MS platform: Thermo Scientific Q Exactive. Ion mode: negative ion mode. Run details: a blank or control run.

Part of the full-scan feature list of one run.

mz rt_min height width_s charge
213.015 15.61 2.3e4 48 -
166.062 15.61 2.3e4 7 -
221.154 15.61 2.3e4 5 -
243.124 15.61 2.2e4 7 -
153.030 15.61 2.1e4 35 -
89.051 15.62 3.8e4 7 -
215.092 15.62 2.5e4 30 -
243.160 15.62 2.3e4 5 -
197.082 15.62 2.0e4 7 -
132.946 15.63 1.3e5 4 -
215.129 15.63 2.3e4 20 -
182.988 15.64 2.8e4 6 -
412.857 15.64 2.8e4 15 -
96.939 15.65 1.5e5 5 -
394.846 15.65 4.7e4 34 -
141.071 15.65 4.6e4 11 -
78.981 15.65 3.6e4 8 -
278.949 15.66 7.8e4 43 -
190.072 15.67 2.4e4 8 -
143.046 15.67 2.2e4 6 -
126.020 15.68 2.4e4 13 -
133.997 15.68 2.3e4 11 -
458.853 15.69 2.7e4 18 -
177.092 15.69 2.0e4 5 -
135.045 15.71 8.7e4 19 -
255.913 15.71 4.1e4 27 -
121.014 15.71 3.4e4 17 -
138.988 15.71 2.3e4 13 -
518.819 15.73 2.1e4 7 -
253.217 15.73 2.0e4 5 -
122.025 15.75 9.5e4 6 -
195.087 15.75 6.7e4 4 -
165.077 15.75 6.2e4 3 -
192.088 15.75 4.2e4 24 -
138.067 15.75 3.5e4 11 -
149.065 15.75 2.3e4 7 -
120.988 15.77 3.7e4 23 -
119.050 15.78 3.6e4 11 -
106.025 15.78 2.6e4 37 -
90.010 15.78 2.2e4 4 -
297.153 15.78 2.1e4 7 -
74.033 15.78 2.0e4 17 -
236.903 15.79 1.1e5 65 -
213.113 15.80 2.8e4 8 -
134.097 15.80 2.5e4 6 -
98.974 15.81 1.2e5 5 -
122.025 15.81 9.1e4 2 -
163.025 15.81 2.1e4 8 -
121.041 15.82 5.1e4 9 -
498.845 15.82 3.3e4 20 -
183.077 15.82 3.3e4 17 -
136.051 15.82 2.4e4 9 -
120.080 15.82 2.2e4 7 -
238.981 15.82 2.1e4 33 -
202.072 15.82 2.1e4 15 -
476.820 15.82 2.1e4 25 -
267.090 15.82 2.0e4 4 -
158.127 15.82 2.0e4 12 -
225.062 15.83 2.1e4 18 -
280.909 15.85 5.3e4 116 -
149.945 15.85 2.6e4 25 -
215.015 15.85 2.2e4 5 -
356.861 15.85 6.9e4 125 -
144.030 15.85 3.6e4 11 -
100.040 15.85 3.5e4 25 -
315.879 15.85 2.9e4 40 -
189.077 15.85 2.8e4 80 -
111.045 15.85 2.8e4 64 -
132.982 15.85 2.7e4 28 -
144.075 15.85 2.4e4 6 -
392.857 15.85 2.4e4 13 -
296.869 15.85 2.3e4 12 -
154.014 15.85 2.2e4 9 -
135.895 15.85 2.0e4 7 -
105.955 15.86 2.3e4 31 -
154.940 15.87 5.0e4 11 -
374.872 15.87 3.8e4 34 -
141.071 15.87 3.8e4 9 -
140.964 15.87 3.8e4 8 -
166.016 15.87 2.5e4 12 -
259.924 15.87 2.1e4 11 -
254.921 15.87 2.0e4 4 -
96.939 15.88 1.3e5 5 -
155.064 15.88 5.1e4 19 -
119.050 15.88 5.0e4 21 -
97.000 15.89 1.4e5 12 -
152.046 15.89 2.9e4 32 -
120.080 15.89 2.1e4 9 -
438.853 15.90 2.7e4 67 -
264.109 15.90 2.5e4 5 -
204.087 15.90 2.5e4 17 -
187.097 15.91 1.5e5 11 -
158.082 15.91 1.3e5 7 -
173.082 15.91 1.2e5 18 -
159.102 15.91 1.0e5 9 -
224.165 15.91 1.0e5 5 -
235.181 15.91 9.2e4 5 -
172.098 15.91 8.8e4 8 -
173.118 15.91 7.9e4 15 -
211.097 15.91 7.2e4 10 -
253.144 15.91 6.5e4 13 -
107.036 15.91 6.0e4 9 -
187.134 15.91 5.0e4 8 -
147.066 15.91 4.8e4 11 -
149.047 15.91 3.8e4 4 -
227.165 15.91 3.7e4 42 -
165.077 15.91 3.7e4 10 -
140.035 15.91 3.6e4 24 -
215.165 15.91 3.4e4 5 -
146.082 15.91 3.4e4 10 -
241.144 15.91 3.3e4 23 -
154.051 15.91 3.1e4 14 -
227.129 15.91 3.1e4 11 -
197.082 15.91 3.1e4 11 -
213.113 15.91 3.0e4 12 -
210.150 15.91 2.9e4 8 -
243.160 15.91 2.8e4 17 -
243.123 15.91 2.7e4 5 -
156.067 15.91 2.7e4 52 -
183.066 15.91 2.6e4 11 -
241.181 15.91 2.5e4 9 -
217.108 15.91 2.5e4 8 -
140.072 15.91 2.4e4 6 -
200.129 15.91 2.3e4 7 -
138.031 15.91 2.3e4 4 -
179.071 15.91 2.2e4 20 -
134.036 15.91 2.1e4 9 -
159.030 15.92 2.6e4 29 -
122.025 15.93 1.5e5 10 -
144.045 15.93 1.3e5 3 -
135.045 15.93 1.2e5 15 -
133.051 15.93 7.2e4 49 -
132.057 15.93 4.3e4 5 -
97.066 15.93 3.6e4 20 -
145.067 15.93 2.7e4 7 -
167.082 15.93 2.6e4 10 -
140.986 15.93 2.4e4 18 -
229.144 15.93 2.4e4 7 -
134.025 15.93 2.3e4 21 -
184.098 15.93 2.3e4 14 -
149.072 15.93 2.1e4 6 -
98.974 15.94 1.2e5 9 -
126.031 15.94 2.3e4 22 -
274.880 15.94 2.2e4 11 -
158.127 15.95 2.1e4 7 -
170.082 15.96 5.7e4 28 -
148.044 15.96 5.1e4 9 -
119.054 15.96 4.4e4 22 -
116.973 15.96 3.3e4 14 -
130.040 15.96 3.1e4 11 -
157.062 15.96 2.4e4 30 -
190.072 15.96 2.3e4 13 -
198.983 15.97 1.1e5 123 -
97.041 15.97 9.4e4 6 -
179.056 15.97 6.5e4 39 -
346.260 15.97 6.4e4 6 -
163.040 15.97 2.5e4 43 -
161.022 15.97 2.4e4 12 -
272.924 15.98 1.1e5 43 -
332.890 15.98 7.9e4 39 -
237.942 15.98 7.4e4 67 -
225.098 15.98 5.3e4 8 -
120.041 15.98 5.0e4 7 -
350.901 15.98 4.3e4 15 -
182.988 15.98 3.7e4 19 -
417.322 15.98 3.2e4 28 -
149.045 15.98 3.1e4 33 -
326.110 15.98 2.9e4 49 -
157.994 15.98 2.1e4 22 -
192.956 15.99 2.5e4 6 -
410.868 15.99 2.5e4 37 -
199.947 15.99 2.4e4 20 -
181.014 15.99 2.3e4 13 -
276.931 15.99 2.0e4 9 -
498.845 16.00 2.6e4 8 -
177.092 16.00 2.0e4 4 -
121.074 16.01 2.5e4 9 -
97.000 16.02 1.3e5 10 -
155.063 16.02 5.8e4 21 -
91.030 16.02 2.9e4 13 -
135.895 16.02 2.3e4 4 -
182.988 16.03 2.4e4 7 -
296.869 16.03 2.2e4 8 -
132.946 16.04 6.7e4 15 -
98.956 16.04 3.7e4 113 -
130.957 16.04 3.6e4 18 -
180.066 16.04 2.9e4 46 -
145.062 16.04 2.3e4 26 -
92.034 16.04 2.2e4 10 -
96.939 16.05 1.3e5 4 -
358.887 16.05 6.9e4 65 -
154.939 16.05 6.4e4 51 -
94.951 16.05 4.3e4 51 -
243.123 16.05 2.8e4 5 -
97.974 16.05 2.5e4 73 -
239.077 16.05 2.5e4 8 -
158.046 16.05 2.4e4 29 -
392.857 16.05 2.2e4 20 -
207.051 16.05 2.0e4 7 -
252.915 16.05 2.0e4 7 -
104.035 16.06 1.2e5 23 -
352.849 16.06 6.5e4 75 -
378.886 16.06 3.9e4 68 -
201.077 16.06 3.1e4 8 -
229.144 16.06 2.8e4 11 -
91.030 16.06 2.5e4 9 -
158.944 16.06 2.0e4 8 -
98.974 16.07 1.3e5 98 -
238.093 16.07 3.8e4 11 -
173.045 16.07 2.4e4 62 -
135.045 16.08 9.0e4 8 -
275.872 16.08 4.7e4 37 -
205.159 16.08 3.0e4 41 -
473.218 16.08 2.9e4 9 -
115.921 16.08 2.6e4 24 -
138.067 16.08 2.4e4 8 -
414.864 16.09 2.2e4 11 -
121.041 16.10 3.9e4 11 -
96.009 16.10 2.8e4 30 -
202.029 16.10 2.2e4 25 -
158.989 16.11 2.2e4 24 -
149.047 16.12 2.0e4 7 -
127.996 16.12 2.0e4 5 -
122.025 16.13 1.3e5 10 -
161.035 16.13 3.1e4 20 -
145.098 16.13 2.3e4 8 -
166.016 16.13 2.1e4 9 -
264.109 16.13 2.1e4 10 -
294.993 16.15 9.9e4 107 -
185.093 16.15 9.8e4 9 -
356.898 16.15 6.9e4 23 -
176.944 16.15 6.0e4 121 -
478.846 16.15 4.8e4 18 -
390.294 16.15 4.6e4 30 -
122.994 16.15 3.7e4 8 -
256.910 16.15 2.9e4 75 -
215.092 16.15 2.4e4 26 -
181.062 16.15 2.4e4 21 -
316.888 16.15 2.4e4 19 -
158.127 16.15 2.3e4 7 -
167.082 16.15 2.1e4 9 -
153.030 16.15 2.1e4 8 -
199.947 16.15 2.0e4 5 -
193.108 16.15 2.0e4 21 -
141.071 16.16 3.8e4 5 -
95.011 16.16 3.7e4 12 -
180.952 16.18 2.4e4 14 -
374.847 16.19 3.0e4 70 -
132.030 16.20 2.8e4 58 -
161.022 16.20 2.1e4 9 -
235.913 16.23 2.5e4 80 -
314.946 16.23 2.2e4 12 -
130.135 16.23 2.0e4 5 -
143.046 16.23 2.0e4 9 -
297.153 16.23 2.0e4 14 -
213.113 16.24 2.5e4 8 -
127.996 16.24 2.2e4 4 -
91.030 16.25 2.4e4 7 -
156.936 16.26 4.4e4 114 -
122.039 16.26 2.5e4 6 -
138.980 16.27 4.9e4 12 -
145.067 16.27 3.2e4 35 -
111.045 16.27 2.8e4 23 -
180.030 16.27 2.2e4 16 -
109.029 16.27 2.1e4 5 -
123.036 16.28 1.0e5 2 -
121.074 16.28 9.2e4 3 -
119.022 16.28 4.4e4 5 -
103.015 16.28 3.9e4 10 -
182.988 16.28 3.2e4 12 -
129.031 16.28 2.5e4 23 -
241.144 16.28 2.0e4 5 -
141.071 16.31 4.6e4 29 -
312.982 16.31 2.1e4 7 -
97.000 16.32 1.3e5 12 -
152.046 16.32 2.6e4 18 -
227.129 16.32 2.5e4 10 -
326.110 16.32 2.0e4 4 -
122.025 16.33 1.3e5 14 -
94.990 16.33 9.3e4 3 -
143.035 16.33 7.1e4 3 -
243.179 16.33 6.5e4 3 -
225.098 16.33 4.7e4 8 -
144.030 16.33 3.5e4 14 -
417.322 16.33 3.1e4 22 -
156.067 16.33 3.0e4 48 -
390.294 16.33 2.7e4 4 -
92.034 16.33 2.6e4 14 -
134.025 16.33 2.1e4 4 -
243.160 16.33 2.1e4 12 -
194.068 16.33 2.0e4 4 -
174.954 16.34 2.4e4 25 -
127.996 16.34 2.2e4 4 -
234.976 16.34 2.1e4 16 -
218.006 16.34 2.0e4 5 -
149.945 16.35 2.0e4 8 -
215.129 16.37 2.7e4 20 -
316.887 16.37 2.5e4 31 -
112.004 16.37 2.1e4 11 -
260.910 16.38 2.4e4 22 -
177.903 16.39 2.0e4 15 -
220.082 16.40 7.5e4 4 -
169.098 16.40 6.6e4 6 -
159.030 16.40 3.5e4 19 -
274.906 16.40 2.1e4 16 -
96.939 16.41 1.3e5 20 -
200.943 16.41 7.6e4 135 -
186.113 16.41 4.2e4 22 -
161.035 16.41 3.3e4 22 -
146.082 16.41 3.1e4 9 -
165.075 16.41 2.8e4 11 -
133.997 16.41 2.7e4 9 -
183.077 16.41 2.7e4 5 -
138.067 16.41 2.3e4 6 -
201.077 16.41 2.2e4 19 -
135.056 16.41 2.0e4 6 -
91.030 16.41 2.0e4 14 -
210.150 16.41 2.0e4 6 -
166.016 16.42 2.6e4 11 -
297.153 16.42 2.3e4 28 -
253.924 16.43 5.0e4 110 -
315.879 16.43 2.7e4 26 -
84.028 16.43 2.6e4 11 -
238.093 16.43 2.4e4 16 -
349.911 16.43 2.4e4 22 -
200.173 16.43 2.4e4 5 -
229.144 16.43 2.3e4 14 -
265.148 16.43 2.2e4 13 -
473.217 16.43 2.1e4 5 -
296.869 16.43 2.0e4 7 -
103.015 16.44 2.4e4 5 -
167.983 16.45 2.7e4 38 -
320.967 16.45 2.0e4 4 -
312.982 16.46 2.1e4 3 -
215.015 16.51 2.9e4 13 -
157.062 16.51 2.2e4 7 -
145.062 16.51 2.1e4 28 -
175.946 16.52 8.9e4 122 -
176.951 16.52 3.1e4 126 -
293.997 16.52 3.1e4 103 -
372.883 16.52 2.7e4 27 -
199.947 16.52 2.6e4 14 -
144.030 16.52 2.6e4 10 -
111.045 16.52 2.1e4 19 -
270.925 16.53 6.8e4 77 -
259.924 16.53 2.5e4 27 -
432.856 16.53 2.4e4 12 -
408.879 16.53 2.3e4 18 -
410.868 16.53 2.3e4 17 -
143.046 16.53 2.1e4 4 -
145.098 16.53 2.0e4 11 -
269.212 16.55 1.5e5 2 -
284.267 16.55 1.3e5 5 -
97.000 16.55 1.2e5 8 -
346.260 16.55 1.2e5 3 -
151.088 16.55 1.0e5 2 -
169.098 16.55 9.8e4 3 -
150.056 16.55 8.3e4 4 -
111.056 16.55 7.5e4 3 -
297.243 16.55 6.6e4 2 -
153.067 16.55 6.1e4 4 -
315.254 16.55 6.0e4 4 -
152.083 16.55 5.5e4 2 -
137.072 16.55 5.4e4 4 -
132.057 16.55 5.3e4 10 -
473.218 16.55 4.9e4 4 -
141.071 16.55 4.6e4 5 -
187.134 16.55 4.3e4 5 -
95.010 16.55 4.2e4 55 -
299.201 16.55 4.2e4 7 -
210.150 16.55 4.1e4 4 -
396.854 16.55 4.1e4 20 -
195.087 16.55 4.0e4 4 -
167.082 16.55 3.4e4 4 -
331.901 16.55 3.3e4 20 -
326.110 16.55 3.2e4 20 -
149.045 16.55 3.2e4 7 -
100.040 16.55 3.2e4 24 -
183.077 16.55 3.2e4 9 -
241.181 16.55 3.1e4 7 -
238.981 16.55 3.0e4 17 -
91.030 16.55 2.9e4 13 -
163.025 16.55 2.8e4 17 -
312.982 16.55 2.7e4 4 -
246.950 16.55 2.7e4 119 -
122.994 16.55 2.6e4 22 -
109.030 16.55 2.5e4 4 -
202.072 16.55 2.5e4 10 -
320.967 16.55 2.2e4 5 -
175.072 16.55 2.2e4 8 -
184.994 16.55 2.2e4 8 -
282.957 16.55 2.1e4 8 -
167.038 16.56 4.8e4 9 -
134.097 16.56 2.1e4 5 -
254.921 16.57 3.7e4 5 -
314.946 16.57 2.5e4 26 -
225.062 16.57 2.3e4 13 -
456.846 16.57 2.0e4 12 -
136.016 16.57 2.0e4 19 -
127.996 16.59 2.0e4 12 -
